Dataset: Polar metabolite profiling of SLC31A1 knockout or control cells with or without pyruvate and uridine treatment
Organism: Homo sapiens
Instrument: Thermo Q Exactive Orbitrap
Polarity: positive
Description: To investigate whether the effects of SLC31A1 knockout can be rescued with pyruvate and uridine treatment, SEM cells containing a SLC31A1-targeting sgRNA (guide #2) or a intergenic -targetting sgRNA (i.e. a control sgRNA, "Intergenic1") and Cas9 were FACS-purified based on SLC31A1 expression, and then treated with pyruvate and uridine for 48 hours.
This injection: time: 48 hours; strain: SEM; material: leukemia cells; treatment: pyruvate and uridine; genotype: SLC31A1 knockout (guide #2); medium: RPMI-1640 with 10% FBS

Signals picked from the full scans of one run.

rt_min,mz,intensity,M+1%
7.00,340.112,2.2e5,-
7.00,345.080,2.0e5,-
7.00,320.077,1.9e5,-
7.00,217.118,1.7e5,-
7.00,165.066,1.7e5,-
7.00,383.100,1.5e5,-
7.00,313.102,1.1e5,-
7.00,123.097,9.3e4,-
7.00,424.144,8.2e4,-
7.00,420.149,8.2e4,-
7.00,297.107,8.0e4,-
7.00,334.160,7.8e4,-
7.00,328.076,7.7e4,-
7.00,259.056,7.6e4,-
7.00,367.004,7.5e4,-
7.00,268.129,7.5e4,-
7.00,155.010,6.9e4,-
7.00,434.127,6.4e4,-
7.00,218.066,6.3e4,-
7.00,135.055,6.1e4,-
7.00,426.123,5.5e4,-
7.00,182.092,5.2e4,-
7.00,187.096,4.3e4,-
7.03,116.064,1.9e5,-
7.03,165.113,1.7e5,-
7.03,211.071,1.3e5,-
7.03,172.024,1.2e5,-
7.03,409.084,1.1e5,-
7.03,261.144,9.1e4,-
7.03,480.114,7.3e4,-
7.03,120.031,5.8e4,-
7.03,140.071,5.6e4,-
7.03,458.086,5.2e4,-
7.05,156.102,4.3e5,-
7.05,463.088,2.0e5,-
7.05,306.081,1.6e5,-
7.05,372.139,1.2e5,-
7.05,432.148,1.1e5,-
7.05,384.103,7.3e4,-
7.05,322.102,6.5e4,-
7.05,374.106,6.3e4,-
7.05,368.107,6.2e4,-
7.05,273.108,5.8e4,-
7.05,288.119,5.7e4,-
7.05,274.092,5.4e4,-
7.08,121.081,3.9e5,-
7.08,158.092,1.6e5,-
7.08,388.105,1.2e5,-
7.08,130.123,9.7e4,-
7.08,356.108,7.4e4,-
7.10,157.097,4.4e5,-
7.10,302.097,1.7e5,-
7.10,296.131,1.3e5,-
7.10,389.122,1.2e5,-
7.10,151.087,9.8e4,-
7.10,527.097,6.2e4,-
7.13,321.128,4.2e5,22
7.13,116.065,3.7e5,-
7.13,154.050,1.8e5,-
7.13,116.060,1.0e5,-
7.13,490.155,9.9e4,-
7.13,327.070,9.1e4,-
7.13,219.019,9.1e4,-
7.13,179.082,8.5e4,-
7.13,290.087,6.4e4,-
7.15,116.104,3.7e5,-
7.15,167.154,3.0e5,-
7.15,176.092,2.5e5,-
7.15,233.065,1.4e5,-
7.15,244.093,8.9e4,-
7.15,194.092,8.9e4,-
7.15,168.011,8.0e4,-
7.15,263.190,7.3e4,-
7.15,648.190,6.9e4,-
7.15,485.070,6.8e4,-
7.15,349.123,6.0e4,-
7.15,431.076,4.8e4,-
7.18,117.068,4.2e5,-
7.18,241.154,3.9e5,-
7.18,209.044,2.6e5,-
7.18,183.029,2.2e5,-
7.18,279.070,2.2e5,-
7.18,71.068,1.8e5,-
7.18,173.044,1.3e5,-
7.18,462.160,1.2e5,-
7.18,113.023,1.1e5,-
7.18,203.074,1.1e5,-
7.18,116.080,9.7e4,-
7.18,538.004,9.6e4,-
7.18,96.044,9.4e4,-
7.18,318.080,9.1e4,-
7.18,166.051,9.1e4,-
7.18,246.145,8.7e4,-
7.18,310.175,8.1e4,-
7.18,149.044,8.1e4,-
7.18,309.137,7.6e4,-
7.18,533.131,7.3e4,-
7.18,179.034,7.2e4,-
7.18,101.060,6.7e4,-
7.18,231.069,6.6e4,-
7.18,360.139,6.2e4,-
7.18,168.069,5.8e4,-
7.18,154.044,5.8e4,-
7.20,155.034,1.2e5,-
7.20,169.061,1.2e5,-
7.20,140.126,8.1e4,-
7.20,208.075,7.8e4,-
7.20,184.181,7.2e4,-
7.20,357.139,6.9e4,-
7.20,293.086,5.9e4,-
7.20,235.101,5.9e4,-
7.23,146.081,2.0e5,-
7.23,141.018,2.0e5,-
7.23,344.096,1.3e5,-
7.23,499.066,7.7e4,-
7.23,141.139,7.2e4,-
7.25,118.065,9.2e4,-
7.25,182.092,7.9e4,-
7.25,181.049,6.8e4,-
7.25,245.052,6.7e4,-
7.25,286.139,6.5e4,-
7.25,158.081,5.5e4,-
7.28,555.110,1.7e5,-
7.28,173.081,1.2e5,-
7.28,144.096,1.1e5,-
7.28,377.087,1.1e5,-
7.28,326.084,7.8e4,-
7.28,152.071,5.4e4,-
7.30,191.105,4.3e5,-
7.30,127.076,4.2e5,-
7.30,428.092,3.7e5,19
7.30,156.074,3.4e5,-
7.30,119.049,3.1e5,-
7.30,261.060,2.5e5,-
7.30,147.044,2.5e5,-
7.30,189.123,1.9e5,-
7.30,126.055,1.2e5,-
7.30,233.135,7.9e4,-
7.30,115.123,7.5e4,-
7.30,198.076,7.5e4,-
7.32,347.096,3.2e5,21
7.32,257.090,2.4e5,-
7.32,289.072,2.0e5,-
7.32,367.048,1.7e5,-
7.32,301.031,1.2e5,-
7.32,148.087,1.1e5,-
7.32,199.060,6.2e4,-
7.32,178.050,6.0e4,-
7.32,384.102,4.7e4,-
7.35,187.071,4.2e5,-
7.35,319.063,2.4e5,-
7.35,170.129,2.3e5,-
7.35,389.030,9.6e4,-
7.35,218.085,8.6e4,-
7.35,150.102,7.8e4,-
7.35,366.051,7.5e4,-
7.35,185.111,7.3e4,-
7.35,166.086,5.0e4,-
7.37,308.133,4.3e5,-
7.37,201.051,2.5e5,-
7.37,123.079,2.2e5,-
7.37,153.066,2.1e5,-
7.37,786.158,1.8e5,39
7.37,380.089,1.5e5,-
7.37,234.077,1.1e5,-
7.37,322.102,7.1e4,-
7.37,129.066,6.2e4,-
7.40,128.071,3.6e5,-
7.40,190.035,3.4e5,-
7.40,122.081,3.4e5,-
7.40,256.107,1.8e5,-
7.40,256.082,1.6e5,-
7.40,229.154,1.5e5,-
7.40,114.055,7.4e4,-
7.40,246.001,6.4e4,-
7.40,203.122,6.3e4,-
7.40,84.064,6.0e4,-
7.42,333.128,2.3e5,-
7.42,318.117,9.8e4,-
7.42,116.038,9.3e4,-
7.42,379.085,7.1e4,-
7.42,319.076,7.1e4,-
7.42,160.097,5.4e4,-
7.45,122.081,3.9e5,-
7.45,177.160,7.3e4,-
7.45,144.029,7.0e4,-
7.45,150.055,4.5e4,-
7.47,158.081,5.9e4,-
7.47,362.043,5.9e4,-
7.50,230.027,4.3e5,-
7.50,233.113,2.0e5,-
7.50,369.077,6.2e4,-
7.52,303.118,9.8e4,-
7.52,318.079,7.9e4,-
7.55,130.159,2.1e5,-
7.55,89.034,1.2e5,-
7.55,209.059,1.0e5,-
7.55,224.039,5.2e4,-
7.57,261.108,1.5e5,-
7.57,286.055,6.4e4,-
7.57,344.057,6.0e4,-
7.57,350.107,5.7e4,-
7.57,336.128,5.4e4,-
7.60,206.066,1.9e5,-
7.60,447.112,1.5e5,-
7.60,385.073,1.0e5,-
7.60,319.112,9.1e4,-
7.60,512.160,7.9e4,-
7.60,135.076,6.4e4,-
7.62,246.061,2.3e5,-
7.62,307.065,2.0e5,-
7.62,164.067,1.9e5,-
7.62,390.102,1.5e5,-
7.62,123.040,1.4e5,-
7.62,144.102,1.0e5,-
7.62,218.113,7.7e4,-
7.62,323.079,7.4e4,-
7.62,195.038,7.2e4,-
7.62,329.004,6.8e4,-
7.62,379.097,6.1e4,-
7.65,160.133,2.4e5,-
7.65,327.102,1.5e5,-
7.65,281.105,6.5e4,-
7.65,140.034,6.0e4,-
7.65,288.119,5.5e4,-
7.65,291.118,4.4e4,-
7.67,318.128,1.9e5,-
7.67,448.118,9.8e4,-
7.67,212.055,8.7e4,-
7.67,482.149,5.5e4,-
7.67,406.096,5.0e4,-
7.70,120.061,1.0e5,-
7.70,367.016,6.8e4,-
7.70,157.050,6.0e4,-
7.70,385.134,6.0e4,-
7.72,246.097,3.1e5,-
7.72,510.145,8.5e4,-
7.72,413.067,6.1e4,-
7.72,361.074,5.7e4,-
7.75,173.092,4.0e5,-
7.75,168.077,3.4e5,-
7.75,292.083,9.7e4,-
7.75,460.202,5.6e4,-
7.77,194.117,1.7e5,-
7.77,205.191,1.6e5,-
7.77,273.119,9.6e4,-
7.77,346.086,8.4e4,-
7.77,253.111,8.2e4,-
7.77,373.075,7.7e4,-
7.80,391.086,2.5e5,-
7.80,270.108,6.3e4,-
7.80,413.081,5.1e4,-
7.82,316.101,8.0e4,-
7.85,359.038,2.8e5,-
7.85,244.129,1.6e5,-
7.85,434.079,1.1e5,-
7.85,528.100,9.9e4,-
7.85,306.074,8.7e4,-
7.85,290.086,7.8e4,-
7.85,329.086,7.1e4,-
7.85,301.102,6.9e4,-
7.85,433.329,6.3e4,-
7.85,251.124,6.2e4,-
7.85,338.097,5.4e4,-
7.85,279.090,4.9e4,-
7.87,163.071,3.3e5,-
7.87,258.061,2.8e5,-
7.87,243.097,2.6e5,-
7.87,362.107,1.7e5,-
7.87,277.074,1.4e5,-
7.87,213.124,1.2e5,-
7.87,256.045,8.0e4,-
7.87,294.118,7.9e4,-
7.87,158.081,6.8e4,-
7.90,216.050,4.2e5,-
7.90,149.027,4.1e5,-
7.90,403.097,2.6e5,36
7.90,331.043,2.1e5,-
7.90,221.065,1.4e5,-
7.90,178.123,1.3e5,-
7.90,349.086,1.3e5,-
7.90,151.029,1.2e5,-
7.90,375.149,1.1e5,-
7.90,147.022,9.4e4,-
7.90,584.144,8.4e4,-
7.90,322.112,8.3e4,-
7.90,171.040,8.1e4,-
7.90,154.044,7.4e4,-
7.90,336.128,6.4e4,-
7.90,415.097,6.2e4,-
7.90,395.128,5.2e4,-
7.92,192.058,4.4e5,-
7.92,385.127,3.9e5,-
7.92,159.076,3.1e5,-
7.92,192.038,1.8e5,-
7.92,403.084,1.4e5,-
7.92,500.105,1.4e5,-
7.92,178.035,1.3e5,-
7.92,334.112,1.1e5,-
7.92,360.139,1.0e5,-
7.92,760.576,5.5e4,-
7.95,192.035,1.3e5,-
7.95,321.000,9.2e4,-
7.95,217.071,9.1e4,-
7.95,306.129,8.1e4,-
7.97,303.049,3.9e5,-
7.97,298.093,3.2e5,-
7.97,363.091,2.5e5,-
7.97,191.979,2.1e5,-
7.97,332.061,1.2e5,-
7.97,192.065,1.1e5,-
7.97,291.118,7.8e4,-
8.00,810.128,3.6e5,34
8.00,271.092,3.4e5,-
8.00,377.118,2.2e5,-
8.00,127.050,1.7e5,-
8.00,180.087,1.5e5,-
8.00,471.112,1.3e5,-
8.00,264.107,1.2e5,-
8.00,250.988,1.1e5,-
8.00,582.127,1.0e5,-
8.00,362.043,8.8e4,-
8.00,314.134,8.7e4,-
8.00,378.101,8.7e4,-
8.00,498.108,8.0e4,-
8.02,366.114,4.0e5,-
8.02,206.102,3.1e5,-
8.02,173.021,2.7e5,-
8.02,359.107,2.6e5,-
8.02,160.060,2.3e5,-
8.02,214.032,2.2e5,-
8.02,499.055,2.2e5,-
8.02,494.150,1.9e5,-
8.02,336.072,1.8e5,-
8.02,285.013,1.7e5,-
8.02,245.113,1.7e5,-
8.02,160.024,1.6e5,-
8.02,177.043,1.6e5,-
8.02,179.041,1.5e5,-
8.02,501.053,1.5e5,-
8.02,356.108,1.5e5,-
8.02,383.092,1.3e5,-
8.02,194.085,1.1e5,-
8.02,181.061,9.6e4,-
8.02,413.063,9.6e4,-
8.02,572.143,9.4e4,-
8.02,230.186,9.2e4,-
8.02,554.132,8.9e4,-
8.02,368.117,8.6e4,-
8.02,249.080,8.1e4,-
8.02,374.118,7.8e4,-
8.02,370.133,7.5e4,-
8.02,237.108,7.0e4,-
8.02,152.071,6.6e4,-
8.05,392.118,4.1e5,-
8.05,340.046,4.0e5,-
8.05,164.055,3.8e5,-
8.05,719.053,3.8e5,-
8.05,566.133,3.5e5,-
8.05,190.071,3.3e5,-
8.05,185.044,3.2e5,-
8.05,260.076,3.0e5,-
8.05,193.048,2.9e5,-
8.05,142.050,2.9e5,-
8.05,444.055,2.8e5,-
8.05,446.052,2.7e5,-
8.05,106.086,2.5e5,-
8.05,336.052,2.5e5,-
8.05,195.061,2.4e5,-
8.05,208.045,2.2e5,-
8.05,448.049,2.1e5,-
8.05,196.060,2.0e5,-
8.05,304.113,2.0e5,-
8.05,227.103,1.9e5,-
8.05,707.070,1.9e5,-
8.05,98.984,1.8e5,-
8.05,497.059,1.6e5,-
8.05,305.097,1.6e5,-
8.05,379.133,1.6e5,-
8.05,285.046,1.4e5,-
8.05,146.045,1.4e5,-
8.05,342.043,1.3e5,-
8.05,286.103,1.2e5,-
8.05,143.045,1.2e5,-
8.05,173.044,1.2e5,-
8.05,352.123,1.1e5,-
8.05,150.066,1.1e5,-
8.05,387.089,1.1e5,-
8.05,287.087,1.0e5,-
8.05,264.089,1.0e5,-
8.05,335.096,1.0e5,-
8.05,283.049,9.6e4,-
8.05,442.059,9.4e4,-
8.05,399.087,9.3e4,-
8.05,290.086,9.2e4,-
8.05,140.034,9.1e4,-
8.05,228.098,8.5e4,-
8.05,374.106,8.5e4,-
8.05,203.074,8.1e4,-
8.05,413.047,6.1e4,-
